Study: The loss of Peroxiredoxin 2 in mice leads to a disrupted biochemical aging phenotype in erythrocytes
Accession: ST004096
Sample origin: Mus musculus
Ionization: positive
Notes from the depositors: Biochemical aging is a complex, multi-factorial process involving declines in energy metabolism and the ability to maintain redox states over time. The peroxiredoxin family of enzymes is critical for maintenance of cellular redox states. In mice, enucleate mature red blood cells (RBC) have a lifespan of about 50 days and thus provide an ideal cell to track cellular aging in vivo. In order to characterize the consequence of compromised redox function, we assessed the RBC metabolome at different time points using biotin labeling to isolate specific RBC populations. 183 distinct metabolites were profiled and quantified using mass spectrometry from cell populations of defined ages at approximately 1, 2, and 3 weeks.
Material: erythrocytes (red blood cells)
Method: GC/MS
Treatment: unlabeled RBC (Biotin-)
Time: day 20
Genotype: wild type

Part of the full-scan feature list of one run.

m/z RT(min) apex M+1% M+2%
69.0 5.32 1.8e5 - -
51.2 5.32 1.7e5 - -
188.2 5.32 1.5e5 - -
89.3 5.32 1.5e5 - -
63.1 5.32 1.4e5 - -
216.2 5.32 1.3e5 - -
57.2 5.32 1.2e5 - -
79.1 5.32 1.1e5 - -
119.0 5.32 1.1e5 - -
103.2 5.32 1.0e5 - -
221.3 5.32 1.0e5 - -
106.2 5.32 9.7e4 - -
145.7 5.32 8.7e4 - -
52.1 5.32 7.7e4 - -
115.1 5.32 7.6e4 - -
87.1 5.32 6.4e4 - -
70.1 5.33 1.1e5 - -
56.2 5.33 7.6e4 - -
65.9 5.33 7.5e4 - -
170.2 5.33 7.3e4 - -
64.2 5.33 6.5e4 - -
72.4 5.36 1.5e5 - -
130.1 5.37 7.7e4 - -
99.0 5.37 6.5e4 - -
144.2 5.38 1.9e5 - -
188.0 5.38 2.2e5 - -
202.3 5.38 1.1e5 - -
146.0 5.38 8.2e4 - -
162.9 5.39 8.1e4 - -
133.0 5.40 1.5e5 - -
240.1 5.40 8.2e4 - -
66.0 5.41 8.6e4 - -
149.1 5.42 1.1e5 - -
191.1 5.42 2.2e5 - -
159.2 5.42 2.0e5 - -
144.1 5.42 1.9e5 - -
146.2 5.42 1.9e5 - -
116.2 5.42 1.4e5 - -
130.2 5.42 1.1e5 - -
194.0 5.42 8.0e4 - -
190.2 5.42 7.8e4 - -
102.1 5.42 7.6e4 - -
175.2 5.42 7.0e4 - -
227.1 5.42 6.8e4 - -
245.1 5.42 6.8e4 - -
246.0 5.42 6.4e4 - -
133.1 5.43 2.3e5 17 -
205.1 5.43 2.2e5 - -
192.2 5.43 2.1e5 - -
208.1 5.43 2.1e5 - -
219.4 5.43 2.0e5 - -
150.3 5.43 2.0e5 - -
232.0 5.43 2.0e5 - -
209.1 5.43 1.8e5 - -
168.1 5.43 1.7e5 - -
224.2 5.43 1.7e5 - -
100.0 5.43 1.7e5 - -
252.1 5.43 1.6e5 11 19
226.0 5.43 1.6e5 - -
189.2 5.43 1.6e5 - -
155.0 5.43 1.3e5 19 13
148.1 5.43 1.3e5 - -
206.0 5.43 1.2e5 - -
131.0 5.43 1.1e5 - -
340.1 5.43 1.1e5 - -
59.1 5.43 1.1e5 - -
193.2 5.43 9.9e4 - -
174.1 5.43 8.5e4 - -
152.1 5.43 8.5e4 - -
103.1 5.43 7.1e4 - -
120.0 5.43 6.7e4 - -
204.2 5.43 6.6e4 - -
68.1 5.43 6.6e4 - -
117.1 5.43 6.5e4 - -
145.0 5.43 6.2e4 - -
131.2 5.43 1.1e5 - -
84.3 5.44 1.2e5 - -
70.1 5.45 2.4e5 - -
56.1 5.46 2.5e5 - -
71.1 5.46 2.3e5 - -
206.6 5.46 1.2e5 - -
112.3 5.46 8.5e4 - -
55.2 5.46 6.6e4 - -
145.8 5.46 6.5e4 - -
84.0 5.46 1.8e5 - -
99.1 5.46 1.7e5 - -
98.1 5.46 8.1e4 - -
86.2 5.47 1.4e5 - -
96.0 5.47 7.2e4 - -
128.1 5.47 8.6e4 - -
211.1 5.49 1.5e5 23 -
281.2 5.49 1.9e5 22 -
72.3 5.51 2.2e5 - -
57.1 5.51 6.5e4 - -
96.1 5.52 8.2e4 - -
341.1 5.52 6.2e4 - -
114.0 5.53 6.8e4 - -
56.2 5.54 7.7e4 - -
84.1 5.54 1.4e5 - -
392.2 5.55 1.4e5 35 21
